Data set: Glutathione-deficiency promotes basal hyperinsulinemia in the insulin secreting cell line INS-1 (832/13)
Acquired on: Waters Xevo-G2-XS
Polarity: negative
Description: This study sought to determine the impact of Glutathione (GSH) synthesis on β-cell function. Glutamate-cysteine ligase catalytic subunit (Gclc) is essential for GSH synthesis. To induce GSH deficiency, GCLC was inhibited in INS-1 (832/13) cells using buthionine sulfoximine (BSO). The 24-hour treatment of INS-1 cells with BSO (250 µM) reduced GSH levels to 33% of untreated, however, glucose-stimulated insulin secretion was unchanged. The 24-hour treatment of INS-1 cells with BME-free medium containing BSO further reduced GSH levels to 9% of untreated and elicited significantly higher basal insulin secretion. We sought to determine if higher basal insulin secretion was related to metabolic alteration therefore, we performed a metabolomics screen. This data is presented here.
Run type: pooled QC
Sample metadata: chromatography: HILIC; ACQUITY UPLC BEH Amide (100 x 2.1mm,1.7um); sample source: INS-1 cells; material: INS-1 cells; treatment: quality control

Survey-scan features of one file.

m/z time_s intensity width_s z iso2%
201.025 270 1.9e4 16 - -
212.223 272 1.5e4 28 - -
214.070 272 1.6e4 15 - -
172.957 272 7.7e3 9 1 12
255.232 272 7.4e3 16 - -
383.063 274 2.7e4 2 1 -
251.097 274 1.5e4 2 - -
215.033 274 6.2e4 4 - -
369.118 274 5.1e4 2 1 -
281.106 274 2.7e4 2 1 -
307.084 274 2.5e4 3 1 -
277.073 274 1.1e4 2 - -
328.044 274 1.1e4 2 - -
181.070 274 8.7e3 4 - -
306.088 274 6.4e3 3 - -
366.107 275 9.2e4 3 - -
217.028 275 1.7e4 3 - -
248.973 275 1.2e4 4 - -
349.094 275 6.7e3 3 - -
271.003 275 1.0e5 3 - -
531.178 275 1.2e4 3 - -
558.177 275 8.9e3 3 1 -
629.214 275 7.1e3 3 1 -
237.090 275 6.8e3 4 1 -
514.173 276 8.2e3 2 - -
237.093 276 6.4e3 5 1 -
451.139 276 9.9e4 2 1 -
460.141 276 1.1e4 3 - -
396.006 276 8.2e3 1 - -
487.139 276 8.0e3 3 1 -
164.071 276 4.3e4 3 1 -
326.123 276 2.6e4 3 1 -
286.058 276 1.5e4 2 - -
309.112 277 1.8e4 3 1 -
236.092 277 1.7e4 3 - -
775.891 277 1.6e4 2 - -
938.864 277 8.5e3 2 - -
777.888 277 8.4e3 2 1 25
211.129 277 7.1e3 2 - -
125.008 277 8.8e4 3 - -
124.263 277 6.6e4 3 - -
612.918 277 3.4e4 2 1 38
124.745 277 2.7e4 2 - -
489.094 277 2.1e4 1 1 13
449.947 277 1.1e4 2 - -
106.979 277 1.0e4 3 - -
287.979 277 5.6e4 2 - -
307.084 277 3.8e4 2 - -
399.062 277 3.0e4 1 1 -
328.107 277 1.3e4 2 - -
349.094 277 1.0e4 2 - -
385.066 277 6.6e3 2 - -
323.042 278 4.5e4 1 - -
311.014 278 2.6e4 1 - -
443.121 278 1.7e4 1 - -
547.924 278 1.5e4 2 - -
305.034 278 6.5e3 1 - -
645.904 278 6.1e3 2 - -
533.909 278 6.1e3 2 - -
263.060 278 3.4e4 1 - -
482.931 278 1.9e4 2 1 28
580.907 278 1.0e4 2 - -
468.916 278 9.5e3 2 - -
221.985 278 6.3e4 2 - -
417.938 278 2.7e4 2 1 24
207.967 278 1.8e4 2 - -
113.023 278 1.4e4 3 - -
515.915 278 1.4e4 2 - -
403.921 278 1.2e4 2 - -
161.045 278 1.0e4 5 - -
223.981 278 6.7e3 2 - -
352.946 279 3.0e4 2 - -
254.967 279 1.9e4 2 - -
142.974 279 1.7e4 2 - -
338.928 279 1.3e4 2 - -
450.920 279 1.2e4 2 - -
539.991 279 8.9e3 2 1 29
354.943 279 6.6e3 2 - -
240.952 279 6.3e3 2 - -
281.041 279 3.3e4 2 - -
532.055 279 1.9e4 2 1 25
410.002 279 1.8e4 2 1 21
474.994 279 1.4e4 2 1 30
518.038 279 1.2e4 2 - -
395.986 279 1.0e4 2 - -
285.123 279 9.1e3 2 - -
460.979 279 8.8e3 2 - -
507.981 279 8.7e3 2 - -
312.025 279 8.1e3 2 - -
572.974 279 7.7e3 2 - -
226.048 279 7.0e3 3 - -
630.030 279 6.4e3 1 1 -
200.033 279 7.2e4 2 - -
581.176 279 4.9e4 1 1 23
524.118 279 3.9e4 1 - -
276.123 279 2.6e4 2 - -
303.079 279 2.5e4 2 1 14
280.043 279 2.5e4 3 - -
510.099 279 2.3e4 2 1 -
589.113 279 2.0e4 2 1 -
426.141 279 2.0e4 1 1 -
467.059 279 1.7e4 2 1 23
198.074 279 1.5e4 6 - -
679.154 279 1.4e4 1 1 -
453.044 279 1.3e4 2 - -
736.211 279 9.8e3 1 - -
608.082 279 8.6e3 2 - -
622.094 279 8.6e3 2 - -
526.114 279 8.1e3 1 - -
565.038 279 6.8e3 2 - -
184.058 279 6.7e3 2 - -
687.088 279 6.7e3 1 1 38
369.082 279 6.4e3 2 1 -
202.027 279 6.3e3 2 - -
255.130 280 8.6e4 2 1 -
296.135 280 3.3e4 3 1 -
271.404 280 3.1e4 2 - -
116.319 280 2.7e4 2 - -
263.063 280 2.0e4 2 - -
121.087 280 1.7e4 3 - -
490.135 280 1.1e4 2 1 16
433.077 280 9.3e3 2 - -
471.032 280 7.5e3 2 1 32
528.090 280 7.1e3 2 - -
588.113 280 7.0e3 2 - -
323.044 280 5.5e4 1 1 -
365.053 280 4.8e4 1 - -
264.027 280 4.1e4 3 - -
293.033 280 3.8e4 1 1 6
251.104 280 1.7e4 4 - -
305.034 280 1.2e4 1 - -
319.126 280 1.2e4 3 1 -
315.999 280 8.9e3 3 1 15
385.064 280 8.5e3 2 - -
443.120 280 8.3e3 2 1 -
373.056 280 8.3e3 2 1 16
471.037 280 8.1e3 3 - -
220.022 280 8.6e3 3 - -
562.065 281 7.3e3 2 1 -
163.039 281 9.8e4 3 - -
399.297 281 6.6e4 2 1 -
180.311 281 6.5e4 3 - -
399.461 281 2.2e4 1 - -
189.095 281 2.1e4 3 - -
408.126 281 1.3e4 2 - -
180.955 281 1.1e4 1 - -
93.033 281 9.8e3 3 1 -
188.092 281 9.8e3 6 - -
656.080 281 8.7e3 2 1 26
119.048 281 3.3e4 3 - -
421.077 281 3.0e4 3 1 9
327.062 281 9.7e3 3 - -
440.126 282 4.0e4 3 1 15
262.068 282 1.1e4 3 - -
253.997 282 1.1e4 3 - -
207.099 282 9.0e3 3 - -
281.106 282 1.6e4 5 1 -
384.066 283 2.9e4 7 - -
203.082 283 7.0e3 6 - -
303.108 283 2.6e4 5 1 -
424.152 283 1.1e4 4 1 -
196.060 284 2.2e4 4 1 -
120.047 284 1.9e4 5 - -
268.095 284 3.6e4 6 1 -
225.055 285 1.9e4 2 - -
276.076 285 7.6e3 7 - -
247.061 285 7.3e3 7 - -
277.073 285 3.1e4 6 - -
313.119 285 1.5e4 3 1 -
385.067 285 7.1e3 4 - -
215.033 285 9.5e4 3 1 28
349.094 285 2.6e4 6 1 -
401.077 285 2.0e4 3 1 -
545.154 285 1.1e4 3 1 19
367.455 286 4.5e4 4 - -
237.090 286 2.9e4 3 1 -
368.465 286 7.9e3 3 - -
186.092 286 2.4e4 2 - -
144.081 286 2.2e4 2 1 -
214.070 286 1.6e4 10 - -
529.180 286 1.0e4 2 1 14
408.126 286 9.7e3 3 1 -
185.020 286 6.7e3 2 - -
229.144 286 7.2e3 3 - -
331.091 287 3.0e4 3 1 -
306.087 287 2.3e4 5 - -
493.122 287 1.9e4 2 1 11
347.065 287 1.6e4 3 - -
291.005 287 6.7e3 4 - -
477.149 287 4.2e4 2 1 -
454.132 287 1.3e4 3 1 -
357.106 287 9.7e3 3 1 -
470.107 287 6.5e3 3 - -
372.121 287 1.5e4 5 - -
365.131 288 1.3e4 3 - -
384.067 288 9.8e3 2 - -
128.296 288 9.9e4 3 - -
128.784 288 4.7e4 2 - -
133.051 288 1.2e4 3 - -
408.089 288 1.1e4 2 1 -
